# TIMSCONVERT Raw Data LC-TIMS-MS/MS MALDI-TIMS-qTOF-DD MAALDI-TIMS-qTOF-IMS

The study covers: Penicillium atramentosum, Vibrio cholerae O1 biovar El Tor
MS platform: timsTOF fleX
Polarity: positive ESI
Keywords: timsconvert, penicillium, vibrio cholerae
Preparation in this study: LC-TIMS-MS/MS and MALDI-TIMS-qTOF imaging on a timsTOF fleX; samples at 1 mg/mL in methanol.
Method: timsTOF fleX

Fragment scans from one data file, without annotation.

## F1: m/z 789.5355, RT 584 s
{"peaks": [[101.0597,16.32],[101.0963,84.72],[101.0979,88.43],[101.0994,52.54],[103.0761,35.18],[103.0777,45.61],[103.0809,21.41],[131.1091,16.66],[133.0852,23.84],[133.0888,100.00],[145.1226,22.91],[145.1245,38.43],[145.1264,25.68],[189.1508,24.07],[191.1316,20.95],[787.5446,50.68],[787.5491,24.07],[787.5535,49.07],[787.5579,37.72],[787.8773,17.25],[787.8817,29.98],[787.8861,38.65]]}

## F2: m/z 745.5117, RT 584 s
{"peaks": [[101.0613,58.01],[101.0629,24.94],[103.0745,43.26],[129.0832,29.76],[133.0870,100.00],[145.1226,26.98],[145.1264,35.89],[147.1034,32.57],[203.1651,26.46],[351.9323,23.91],[361.2424,26.98],[366.7597,34.59],[380.0116,33.84],[400.2830,28.25],[456.9760,25.71],[466.3266,33.08],[504.0836,27.73],[508.0260,24.94],[522.0914,27.73],[524.6075,36.13],[573.0637,25.95],[745.5121,31.05]]}

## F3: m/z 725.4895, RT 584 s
{"peaks": [[101.0613,46.25],[101.0979,66.77],[103.0777,50.15],[117.0928,22.34],[131.1091,19.41],[133.0888,63.34],[145.1226,54.28],[147.1015,16.46],[177.1147,15.94],[189.1508,17.86],[205.1498,17.27],[718.5049,16.09],[723.5035,13.72],[723.8436,100.00],[725.4899,43.80],[725.4984,38.72]]}

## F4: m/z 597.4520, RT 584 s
{"peaks": [[131.0512,21.06],[133.0852,29.83],[133.0870,15.09],[177.1147,17.90],[221.1422,63.53],[221.1445,17.90],[223.1536,26.66],[327.2048,23.16],[415.2580,100.00],[415.2612,23.16],[415.7218,8.77],[416.2633,17.54],[416.2697,3.51],[449.1221,20.00],[461.2219,25.27],[532.2979,16.14],[555.0270,3.86],[564.3209,18.59]]}

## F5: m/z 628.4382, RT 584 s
{"peaks": [[101.0947,61.43],[101.0963,91.21],[101.0979,37.28],[101.0994,32.45],[102.0694,29.83],[103.0777,40.80],[103.0793,35.74],[117.0928,46.04],[133.0870,100.00],[133.0888,48.02],[145.1226,41.46],[145.1245,31.35],[145.1283,39.70],[147.1015,58.98],[147.1053,69.53],[161.1166,34.20],[189.1508,30.05],[189.1530,31.15],[191.1294,60.55],[203.1651,30.27],[483.6772,29.61],[625.1724,31.79]]}

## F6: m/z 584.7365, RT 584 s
{"peaks": [[101.0947,71.40],[101.0979,100.00],[103.0761,77.67],[117.0945,66.51],[129.0921,57.15],[133.0888,51.34],[145.1169,57.15],[145.1226,58.49],[147.1053,67.85],[189.1508,83.49],[191.1316,55.81],[205.1431,66.51],[205.1453,89.71],[257.1980,67.85],[272.2166,54.89],[278.7131,87.50],[300.2072,58.02],[317.7242,66.05],[376.2381,62.50],[427.2713,77.21],[546.3570,53.55],[579.0677,54.01]]}

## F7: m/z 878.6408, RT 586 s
{"peaks": [[99.1214,29.13],[101.0597,45.14],[111.1193,34.96],[131.0729,38.84],[133.0888,100.00],[134.0898,26.22],[134.9714,9.71],[135.0944,34.96],[177.1147,41.26],[177.1168,65.04],[177.1189,13.11],[179.1289,44.65],[730.3332,22.81],[863.5036,32.52],[876.6063,16.02],[876.6297,24.27],[878.6287,22.33],[878.6334,19.90],[878.6381,66.99],[878.6428,49.51],[878.6474,49.02],[878.6521,45.63]]}

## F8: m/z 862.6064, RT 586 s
{"peaks": [[105.0703,8.63],[105.0720,17.37],[105.0752,10.59],[106.0770,7.48],[133.0852,22.20],[133.0870,19.91],[133.0888,73.97],[134.0898,7.82],[161.1186,7.71],[175.0974,8.28],[177.1147,23.60],[255.2251,12.66],[255.2352,8.17],[255.2377,10.82],[327.2277,12.55],[503.3104,8.63],[541.3597,8.98],[845.5801,11.28],[862.6030,15.42],[862.6076,54.64],[862.6122,100.00],[862.6169,32.79]]}

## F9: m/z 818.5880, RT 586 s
{"peaks": [[95.0884,3.71],[97.1022,2.85],[115.0769,5.75],[131.0711,3.76],[133.0870,17.40],[133.0888,9.15],[133.0907,10.19],[134.0898,2.81],[134.0916,3.44],[221.1422,3.85],[255.2301,9.42],[255.2326,6.84],[255.2352,5.30],[255.2377,15.39],[256.2384,6.07],[299.2606,2.67],[818.5771,22.60],[818.5816,25.46],[818.5861,100.00],[818.5906,64.06],[818.5952,14.27],[818.5997,20.20]]}

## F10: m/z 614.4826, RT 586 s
{"peaks": [[117.0928,1.25],[131.0711,0.89],[133.0870,8.07],[133.0907,7.81],[135.0926,0.92],[177.1084,1.11],[177.1168,3.24],[221.1422,2.16],[265.1685,0.88],[283.1761,0.82],[309.1939,1.57],[327.2076,1.16],[397.2410,0.85],[415.2580,27.12],[416.2601,6.40],[417.2569,1.51],[431.2099,1.01],[534.0640,0.66],[539.3247,0.68],[597.4606,3.05],[598.4576,1.15],[614.4869,100.00]]}

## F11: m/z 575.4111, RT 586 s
{"peaks": [[262.0307,4.35],[311.2229,3.45],[374.2392,4.77],[442.2564,3.29],[483.2603,2.38],[559.3952,0.90],[573.4307,5.83],[575.4115,100.00],[575.4153,79.88],[575.4191,33.52]]}

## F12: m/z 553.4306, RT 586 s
{"peaks": [[133.0870,63.77],[133.0888,24.73],[147.0689,6.57],[177.1126,5.14],[177.1147,7.66],[179.1183,10.06],[203.0953,10.72],[221.1422,27.78],[227.2419,5.69],[283.1815,14.99],[309.1912,13.56],[353.2230,9.41],[371.2219,21.89],[371.2249,16.96],[371.2280,37.08],[371.2310,100.00],[371.2341,53.61],[372.2395,6.35],[373.2524,6.46],[437.2525,7.66],[497.2100,8.31],[506.3391,6.35]]}

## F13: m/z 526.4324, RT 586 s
{"peaks": [[107.0738,2.02],[133.0870,6.22],[133.0888,9.48],[133.0907,3.81],[134.0952,2.94],[177.1105,2.58],[177.1147,4.93],[177.1168,2.99],[221.1375,2.31],[265.1685,2.89],[327.2019,18.49],[327.2048,100.00],[328.2060,6.12],[328.2089,13.37],[377.1981,2.67],[509.4017,2.07],[509.4053,9.36],[509.4089,2.14],[526.4333,26.49],[526.4370,28.76]]}

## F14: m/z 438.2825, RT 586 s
{"peaks": [[95.0869,19.45],[104.0507,20.61],[108.0474,23.61],[117.0586,20.61],[133.0870,25.93],[133.0888,26.39],[133.0925,18.75],[160.0812,17.36],[161.0825,18.98],[162.0929,34.50],[234.0745,49.32],[234.0794,70.85],[239.1499,18.29],[239.1524,100.00],[239.1548,60.64],[239.1573,16.43],[252.0891,25.46],[308.1528,48.61],[338.2124,22.45],[341.2095,16.43],[421.3405,22.91],[421.3503,16.89]]}

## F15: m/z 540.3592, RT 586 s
{"peaks": [[101.0613,31.57],[101.0963,29.69],[132.0481,38.35],[147.1034,26.68],[163.0964,26.68],[174.1305,57.91],[178.0835,25.93],[179.1183,30.08],[189.1508,44.36],[219.1609,30.44],[221.1398,36.84],[247.1929,100.00],[263.7063,34.96],[271.2684,35.72],[317.2202,31.20],[335.2459,27.81],[346.9135,47.36],[367.2350,27.44],[437.3087,26.68],[470.3415,27.44],[535.3027,31.96],[538.3710,24.44]]}

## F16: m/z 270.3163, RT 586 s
{"peaks": [[186.2238,7.86],[186.2281,5.91],[270.3166,100.00],[270.3192,88.72]]}

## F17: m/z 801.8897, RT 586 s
{"peaks": [[99.0805,19.82],[101.0963,37.89],[101.0979,72.46],[101.0994,70.70],[103.0777,29.52],[104.0813,16.52],[109.0781,19.17],[131.1073,22.46],[133.0870,49.56],[133.0888,40.75],[139.0797,16.96],[145.1245,100.00],[175.0994,16.96],[235.1613,21.80],[245.1846,16.30],[277.2035,18.29],[317.2315,16.96],[329.6706,20.70],[344.7477,16.96],[396.2841,24.01],[492.8326,19.82],[674.7945,21.80]]}

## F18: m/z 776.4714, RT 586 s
{"peaks": [[101.0597,32.01],[101.0947,34.14],[101.0979,82.04],[103.0745,48.41],[103.0761,79.08],[105.0703,51.08],[105.0720,100.00],[117.0928,41.96],[124.0820,31.72],[133.0870,92.21],[133.0888,58.90],[145.1226,68.05],[161.1206,44.09],[178.1172,38.46],[191.1294,43.83],[271.6980,36.04],[377.2748,45.45],[490.8420,31.47],[519.8515,31.18],[776.4616,39.80],[776.4704,42.21],[776.4748,79.31]]}

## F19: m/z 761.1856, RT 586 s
{"peaks": [[101.0947,46.58],[101.0963,96.04],[103.0745,44.78],[103.0761,76.51],[103.0793,63.92],[117.0928,59.23],[124.0820,58.84],[129.0939,89.16],[133.0870,88.82],[133.0888,79.79],[133.0907,46.58],[145.1226,92.04],[145.1264,100.00],[147.1034,97.46],[177.1126,43.68],[177.1168,57.42],[189.1508,46.22],[203.1651,54.88],[221.1398,49.83],[351.2300,46.58],[425.9723,75.10],[710.7194,44.41]]}

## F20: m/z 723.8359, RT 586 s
{"peaks": [[101.0629,11.25],[101.0963,50.59],[101.0979,100.00],[102.0678,11.98],[103.0761,55.42],[103.0777,57.28],[109.0765,14.33],[131.1073,14.72],[133.0870,72.17],[133.0888,39.53],[145.1226,31.35],[145.1245,51.95],[147.1034,22.06],[189.1552,12.50],[203.1674,18.52],[278.7104,12.30],[300.7222,12.17],[718.5049,15.71],[718.5092,12.30],[723.8350,53.22],[723.8393,68.80],[723.8436,68.99]]}

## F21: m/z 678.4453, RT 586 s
{"peaks": [[101.0613,67.87],[101.0979,41.55],[103.0745,46.09],[133.0870,44.48],[133.0888,66.55],[145.1245,84.08],[147.1034,39.94],[159.0372,38.31],[191.1294,60.69],[270.1971,39.94],[328.1373,45.46],[372.7763,54.54],[394.2733,44.48],[404.4926,50.98],[492.8256,37.67],[531.6237,37.99],[642.4221,39.28],[672.9526,43.82],[676.7088,64.60],[676.7910,40.92],[676.7951,100.00],[678.4529,63.96]]}

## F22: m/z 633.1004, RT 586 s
{"peaks": [[101.0613,49.39],[101.0963,93.55],[101.0979,100.00],[103.0777,51.66],[109.0732,31.05],[133.0870,38.92],[133.0888,40.31],[145.1245,57.08],[145.1264,48.00],[147.1034,37.87],[177.1147,32.98],[332.2205,41.70],[361.9305,29.66],[366.9352,50.78],[380.7759,49.90],[627.0941,46.07],[631.4467,46.78],[631.4507,44.85],[631.4626,43.46],[633.0957,44.68],[633.1037,72.95],[633.1077,69.48]]}

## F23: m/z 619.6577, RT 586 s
{"peaks": [[101.0963,83.35],[101.0979,100.00],[103.0761,68.46],[103.0777,84.62],[133.0852,42.31],[133.0870,94.63],[133.0888,70.51],[145.1226,65.92],[145.1245,74.61],[145.1264,82.03],[147.1034,43.07],[147.1053,41.28],[177.1126,38.45],[278.7078,49.49],[312.2274,36.67],[314.7399,45.63],[398.2368,37.43],[420.0279,40.50],[437.8045,39.48],[467.3099,37.18],[509.3233,41.80],[618.0922,38.72]]}

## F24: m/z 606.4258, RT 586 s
{"peaks": [[101.0613,38.84],[101.0979,37.18],[132.0880,20.34],[133.0888,100.00],[133.0907,20.94],[145.1226,22.61],[145.1245,20.18],[145.1264,31.86],[177.1126,21.55],[263.7037,18.97],[271.7006,24.43],[272.2036,21.09],[323.2350,19.73],[325.2240,19.42],[357.2617,26.25],[366.7748,21.70],[405.9655,26.86],[417.9415,20.03],[419.0536,18.97],[470.3346,30.96],[509.3055,19.87],[600.4308,21.55]]}

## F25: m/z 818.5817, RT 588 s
{"peaks": [[133.0888,45.67],[134.0916,13.29],[177.1168,19.65],[219.1235,16.48],[255.2377,43.93],[255.2907,27.74],[265.1685,13.00],[343.2851,2.89],[801.6565,22.55],[803.5637,17.64],[818.5816,100.00]]}

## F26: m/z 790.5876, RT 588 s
{"peaks": [[99.1167,43.80],[115.0786,38.50],[133.0888,84.52],[133.0979,40.70],[177.1147,36.28],[605.3547,4.87],[773.5580,10.62],[790.5898,100.00]]}

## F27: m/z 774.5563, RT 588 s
{"peaks": [[97.0664,5.61],[99.0821,5.61],[131.0729,6.37],[133.0870,9.01],[133.0888,19.37],[133.0907,7.14],[177.1105,4.42],[255.2301,7.65],[255.2326,11.21],[255.2352,12.49],[256.2359,6.29],[256.2384,5.69],[669.4808,4.67],[725.4941,4.59],[729.5220,6.46],[757.5206,5.61],[757.5336,8.67],[757.5380,4.59],[774.5517,25.73],[774.5561,76.81],[774.5605,100.00],[774.5649,35.60]]}

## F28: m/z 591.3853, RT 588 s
{"peaks": [[167.0718,38.75],[207.1033,41.14],[264.1684,23.45],[265.1736,27.76],[323.1328,18.66],[394.1572,26.78],[425.1801,36.84],[426.1810,31.57],[427.2746,22.49],[489.2294,14.36],[511.3581,22.01],[547.3511,23.93],[573.3020,30.62],[589.3652,24.40],[589.4304,4.79],[591.3848,51.17],[591.3887,47.85],[591.3925,100.00]]}

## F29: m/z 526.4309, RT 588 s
{"peaks": [[133.0870,7.85],[134.0898,3.09],[177.1147,6.98],[177.1189,2.39],[265.1685,2.17],[327.2048,100.00],[328.2060,5.07],[509.4053,7.82],[510.4116,2.28],[526.4333,29.08]]}

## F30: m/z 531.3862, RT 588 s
{"peaks": [[99.0978,3.64],[248.1454,2.77],[269.0710,3.41],[330.2131,9.59],[330.2246,6.34],[331.2132,5.78],[341.1657,4.04],[497.3544,3.72],[512.4200,4.20],[513.2717,1.66],[531.3795,16.88],[531.3832,20.68],[531.3868,78.52],[531.3904,100.00],[531.3941,46.04]]}

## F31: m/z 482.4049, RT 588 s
{"peaks": [[133.0870,11.04],[177.1147,3.89],[221.1445,2.07],[239.1548,2.24],[283.1788,100.00],[284.1796,9.07],[465.3784,5.38],[482.4061,11.54]]}

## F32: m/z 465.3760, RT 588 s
{"peaks": [[133.0852,20.31],[133.0870,24.54],[133.0888,30.86],[133.0907,12.14],[177.1126,39.31],[195.1262,15.56],[213.2244,19.52],[213.2267,16.88],[253.1315,15.56],[283.1735,15.83],[283.1761,55.66],[283.1788,100.00],[283.1841,29.81],[284.1743,21.11],[284.1796,21.63],[284.1823,21.63],[354.2157,16.10],[400.3620,10.55],[408.2420,17.42],[442.1633,3.69]]}

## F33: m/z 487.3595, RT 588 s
{"peaks": [[369.2333,3.51],[395.3252,4.16],[398.2368,3.12],[439.2705,4.16],[441.1139,4.35],[453.3046,3.70],[487.3577,28.98],[487.3612,66.65],[487.3647,100.00]]}

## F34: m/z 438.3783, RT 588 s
{"peaks": [[132.0535,3.69],[133.0852,3.65],[133.0870,6.12],[133.0888,11.57],[133.0907,3.56],[151.0957,3.98],[151.0976,5.28],[177.1147,7.04],[177.1168,4.23],[195.1262,3.27],[234.0818,3.19],[239.1475,27.71],[239.1499,62.11],[239.1524,100.00],[239.1548,36.62],[240.1529,11.23],[240.1554,9.47],[404.2924,3.52],[421.3568,7.79],[421.3600,4.02],[438.3800,3.02],[438.3833,5.70]]}

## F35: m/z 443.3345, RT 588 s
{"peaks": [[180.9885,1.80],[235.1032,1.31],[295.1225,1.37],[303.1963,1.68],[355.2276,0.64],[407.3134,1.24],[426.3050,2.11],[443.3338,19.15],[443.3371,100.00],[443.3404,76.27]]}

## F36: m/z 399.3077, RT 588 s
{"peaks": [[95.0853,5.35],[95.0884,4.93],[119.0883,5.01],[167.0698,6.93],[195.0688,5.68],[196.0699,6.60],[197.0736,4.01],[269.1435,2.09],[269.1461,6.93],[399.3066,34.84],[399.3098,100.00],[399.3129,85.45]]}

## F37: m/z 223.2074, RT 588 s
{"peaks": [[107.0869,14.14],[109.1029,18.51],[111.0776,28.03],[111.0826,15.43],[125.0980,17.22],[167.1331,31.88],[167.1454,13.11],[177.0075,9.77],[223.2055,19.27],[223.2079,100.00],[223.2103,45.00]]}

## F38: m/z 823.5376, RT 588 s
{"peaks": [[101.0613,66.16],[101.1010,28.27],[105.0671,6.06],[107.0199,10.61],[177.1147,45.97],[338.2269,31.32],[414.9424,5.55],[455.3222,34.84],[543.8481,13.64],[557.3489,18.18],[658.3203,12.12],[660.0892,50.49],[789.4572,20.70],[821.5955,24.24],[823.5263,56.54],[823.5308,13.64],[823.5353,100.00],[823.5399,21.22],[823.5444,86.87],[823.5490,21.22]]}

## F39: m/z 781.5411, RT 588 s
{"peaks": [[101.0613,58.25],[101.0963,93.90],[101.0994,37.50],[101.1010,35.91],[103.0777,61.72],[131.1091,34.03],[133.0870,100.00],[133.0888,83.50],[145.1226,67.04],[145.1245,32.98],[145.1264,50.78],[147.1053,36.43],[189.1508,70.21],[189.1530,39.09],[322.7352,33.25],[378.9280,33.76],[391.2793,32.71],[402.7719,33.76],[425.3039,33.52],[437.2921,35.38],[449.9865,35.91],[781.5338,33.25]]}

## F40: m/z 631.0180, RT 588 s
{"peaks": [[99.0837,15.61],[100.0756,15.05],[101.0613,36.87],[101.0629,13.93],[101.0979,26.51],[103.0745,28.88],[103.0761,17.87],[103.0777,37.65],[103.0793,25.73],[133.0870,43.36],[133.0888,100.00],[145.1245,25.39],[147.1034,29.44],[175.1350,17.87],[177.1126,32.47],[220.1539,19.32],[300.2072,16.17],[318.2061,17.53],[340.2236,14.27],[349.9725,16.17],[387.2573,14.38],[438.7970,15.17]]}

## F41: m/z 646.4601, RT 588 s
{"peaks": [[101.0597,19.35],[101.0963,32.37],[101.0979,100.00],[103.0761,17.15],[109.0781,19.15],[131.1073,19.73],[133.0870,43.38],[133.0888,31.88],[133.0907,35.06],[134.0916,16.38],[145.1207,17.33],[145.1226,23.46],[145.1245,36.60],[145.1264,25.76],[147.1053,21.46],[289.2152,18.30],[303.2018,17.15],[317.9045,17.24],[317.9102,23.18],[566.4025,21.36],[640.7889,17.24],[646.4578,29.69]]}

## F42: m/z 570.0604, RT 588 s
{"peaks": [[101.0979,73.73],[103.0761,72.66],[117.0911,38.01],[133.0888,100.00],[145.1226,34.81],[145.1245,35.69],[145.1264,35.18],[186.1268,32.50],[189.1508,24.69],[189.1530,24.87],[191.1294,58.79],[205.1453,26.64],[247.1929,30.03],[249.1721,25.05],[259.1786,30.91],[279.2093,23.45],[300.2127,25.93],[349.2663,23.62],[357.7996,24.69],[408.3059,30.91],[427.2877,23.45],[563.7279,29.83]]}

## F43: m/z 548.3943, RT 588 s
{"peaks": [[101.0979,92.29],[101.0994,61.52],[103.0745,53.86],[103.0777,63.18],[145.1264,98.88],[191.1294,100.00],[203.1651,59.91],[230.1502,67.04],[248.1927,53.32],[259.1735,57.13],[266.1807,52.20],[270.1971,56.59],[279.1802,53.32],[285.7188,56.05],[292.7248,51.66],[301.2321,54.39],[307.7285,68.12],[336.7319,59.91],[352.9231,67.04],[393.2072,56.59],[454.3347,51.66],[498.3734,54.93]]}

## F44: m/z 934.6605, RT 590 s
{"peaks": [[101.0963,21.36],[101.0994,21.36],[103.0761,20.34],[103.0777,25.10],[117.0877,43.40],[117.0911,21.36],[131.0874,19.67],[133.0852,14.58],[133.0870,48.15],[133.0907,22.72],[145.1264,21.03],[147.1053,17.29],[191.1337,24.08],[203.1291,22.72],[204.1348,29.16],[329.7251,32.88],[359.7572,19.67],[411.2649,16.62],[497.8515,44.43],[932.6031,21.70],[934.6649,100.00],[934.6697,52.21]]}

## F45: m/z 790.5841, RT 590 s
{"peaks": [[100.1199,26.12],[101.0613,25.56],[113.1323,17.77],[127.1496,30.57],[128.1566,19.73],[133.0870,100.00],[133.0888,41.38],[133.0907,19.45],[146.1161,12.22],[177.1147,37.50],[244.1291,18.33],[271.2632,25.00],[440.2481,34.72],[440.2514,14.44],[682.3812,13.33],[735.4755,11.11],[774.5869,7.22],[788.6138,2.78],[790.5809,50.54],[790.5853,30.57],[790.5898,51.66],[790.5942,66.94]]}

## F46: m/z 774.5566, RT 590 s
{"peaks": [[97.1038,9.32],[109.1045,19.74],[114.1363,11.26],[131.0747,11.38],[133.0870,18.64],[133.0888,13.93],[133.0943,10.41],[138.1383,8.36],[177.1274,6.54],[191.1316,7.26],[211.2078,8.36],[255.2326,27.12],[255.2352,19.13],[255.2402,9.08],[256.2359,9.92],[353.2171,7.02],[431.3445,10.77],[758.5430,16.47],[774.5517,48.44],[774.5561,100.00],[774.5605,17.92],[774.5649,49.02]]}

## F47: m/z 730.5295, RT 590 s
{"peaks": [[123.1193,3.02],[133.0870,6.14],[133.0888,11.06],[133.0907,4.19],[211.2055,1.74],[255.2301,4.70],[255.2326,5.15],[255.2352,15.21],[255.2377,3.89],[255.2427,2.19],[256.2435,1.84],[256.2485,3.28],[581.4316,1.70],[713.5026,1.42],[713.5068,4.39],[713.5110,2.07],[714.5076,2.21],[714.5287,2.63],[714.5456,1.64],[730.5297,43.90],[730.5339,100.00],[730.5382,36.23]]}

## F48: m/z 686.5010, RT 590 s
{"peaks": [[95.0869,1.62],[97.1007,0.63],[133.0888,5.97],[151.1501,0.54],[175.0994,0.79],[177.1147,0.81],[211.2032,0.53],[255.2326,13.59],[256.2359,2.06],[265.1659,0.74],[669.4849,6.77],[670.4829,2.03],[671.4777,0.59],[686.5072,100.00]]}

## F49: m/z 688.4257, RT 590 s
{"peaks": [[105.0655,32.47],[105.0720,84.47],[113.0617,22.41],[121.0693,35.35],[133.0852,45.12],[133.0888,79.59],[165.0923,16.09],[255.2377,25.00],[256.2359,25.59],[315.2251,31.32],[327.8855,18.10],[463.2706,26.73],[567.3356,39.09],[670.4871,16.38],[671.3917,22.41],[686.5031,100.00],[688.4256,78.47]]}

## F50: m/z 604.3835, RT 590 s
{"peaks": [[101.0597,21.35],[101.0629,24.82],[101.0979,25.85],[133.0870,41.65],[133.0888,44.36],[145.1245,54.59],[147.1015,36.99],[177.1147,24.21],[177.1253,23.46],[177.1295,100.00],[177.1316,22.56],[178.1320,27.51],[207.1033,28.56],[263.1651,33.84],[263.1677,29.61],[263.1702,29.61],[475.2310,33.54],[532.3088,22.41],[604.3792,22.41],[604.3831,30.69],[604.3870,60.45],[604.3909,45.56]]}

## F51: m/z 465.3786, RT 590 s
{"peaks": [[102.9478,5.85],[129.0939,7.40],[133.0870,22.03],[133.0888,15.62],[134.0916,5.94],[151.0996,5.76],[177.1126,6.95],[214.0883,11.79],[222.1444,6.22],[239.1524,5.58],[253.1340,5.58],[266.1678,5.39],[283.1735,15.17],[283.1761,57.52],[283.1788,100.00],[283.1815,22.58],[284.1796,10.24],[285.1794,8.23],[341.3233,5.85],[382.2173,5.21],[411.3706,5.12],[424.2487,5.21]]}

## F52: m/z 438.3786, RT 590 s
{"peaks": [[133.0870,19.31],[151.0996,5.15],[177.1147,6.03],[195.1240,4.23],[195.1593,2.37],[239.1524,100.00],[240.1554,6.33],[240.1603,4.69],[257.2487,2.02],[421.3568,4.69]]}

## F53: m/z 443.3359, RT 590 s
{"peaks": [[103.0569,0.70],[142.9812,1.69],[171.0828,2.14],[265.1607,2.33],[427.8595,0.78],[443.3338,61.57],[443.3371,100.00],[443.3404,24.06]]}

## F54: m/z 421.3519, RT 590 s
{"peaks": [[95.0884,11.51],[111.1176,11.33],[133.0834,17.16],[133.0870,35.40],[133.0888,11.51],[133.0907,11.68],[147.0498,11.68],[147.1207,16.99],[150.0621,12.04],[151.0996,11.68],[151.1035,8.50],[177.1084,14.33],[177.1147,10.27],[177.1168,20.35],[195.1240,10.09],[239.1499,100.00],[239.1524,38.77],[257.2513,16.99],[374.3187,9.91],[402.3121,4.07]]}

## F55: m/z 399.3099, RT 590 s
{"peaks": [[95.0853,2.98],[115.0566,3.30],[129.0742,2.03],[271.1617,0.83],[399.3066,13.35],[399.3098,100.00],[399.3129,51.12]]}

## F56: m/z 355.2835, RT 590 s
{"peaks": [[131.0892,3.11],[137.0595,9.03],[169.0652,5.11],[355.2782,15.32],[355.2812,20.80],[355.2842,68.31],[355.2872,100.00]]}

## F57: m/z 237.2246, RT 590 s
{"peaks": [[97.0664,41.31],[97.0742,22.62],[124.0926,22.95],[135.1201,30.81],[149.1363,25.24],[167.1454,26.22],[237.2232,100.00],[237.2257,40.33]]}

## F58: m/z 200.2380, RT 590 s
{"peaks": [[116.1440,7.92],[200.2363,26.56],[200.2386,52.69],[200.2408,100.00]]}

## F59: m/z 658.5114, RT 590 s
{"peaks": [[115.0769,43.21],[117.0706,33.01],[133.0852,22.33],[133.0888,100.00],[441.2036,23.30],[459.2827,6.31],[459.2861,38.35],[469.2318,31.08],[511.2224,23.79],[621.4125,26.71],[621.4559,24.76],[624.4100,30.59],[641.4932,30.10],[641.4972,19.90],[642.3540,5.83],[643.4879,12.62],[658.5149,32.52]]}

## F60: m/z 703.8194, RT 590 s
{"peaks": [[101.0597,31.54],[101.0613,34.06],[101.0963,76.22],[101.0979,54.25],[101.0994,29.20],[101.1010,23.06],[103.0777,55.13],[117.0945,30.98],[133.0870,41.80],[133.0888,74.76],[145.1226,49.56],[145.1245,100.00],[145.1264,60.89],[147.1053,36.40],[242.1874,26.12],[247.1929,28.10],[316.1994,25.42],[357.2588,24.68],[362.2703,24.87],[381.2756,23.78],[381.2818,27.76],[416.7761,22.89]]}

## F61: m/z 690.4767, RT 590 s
{"peaks": [[101.0963,75.20],[101.0979,65.53],[103.0761,43.63],[103.0777,25.29],[133.0870,44.31],[133.0888,51.61],[145.1245,46.68],[145.1264,100.00],[146.1218,25.63],[147.1073,32.93],[177.1126,34.47],[177.1147,23.60],[189.1486,28.17],[189.1508,23.25],[191.1337,48.22],[293.7098,23.25],[294.2219,22.24],[307.7258,22.24],[329.7423,31.91],[349.0005,23.77],[391.2793,29.54],[433.3094,23.10]]}

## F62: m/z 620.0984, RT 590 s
{"peaks": [[101.0963,64.60],[101.0979,60.01],[101.0994,20.48],[102.0694,19.49],[103.0745,24.84],[103.0777,41.82],[117.0928,24.73],[117.0979,21.57],[131.1073,30.62],[133.0870,49.12],[133.0888,100.00],[145.1226,29.96],[145.1245,68.60],[145.1264,20.37],[259.1761,32.25],[303.2046,18.63],[324.8849,18.85],[332.2176,18.85],[351.2389,22.01],[449.7988,23.54],[519.9993,19.93],[618.4301,20.15]]}

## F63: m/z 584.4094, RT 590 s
{"peaks": [[101.0963,59.28],[101.0979,100.00],[117.0945,44.56],[133.0888,61.43],[145.1245,38.60],[147.1053,40.70],[216.1372,40.70],[248.8230,46.66],[274.1782,37.89],[310.2146,49.12],[318.7053,49.46],[327.8797,42.80],[330.2188,41.75],[353.0033,41.41],[355.2216,41.06],[361.2454,42.46],[368.9146,44.56],[383.9463,43.51],[393.2573,42.46],[412.7982,40.70],[510.6723,38.94],[550.6724,39.99]]}
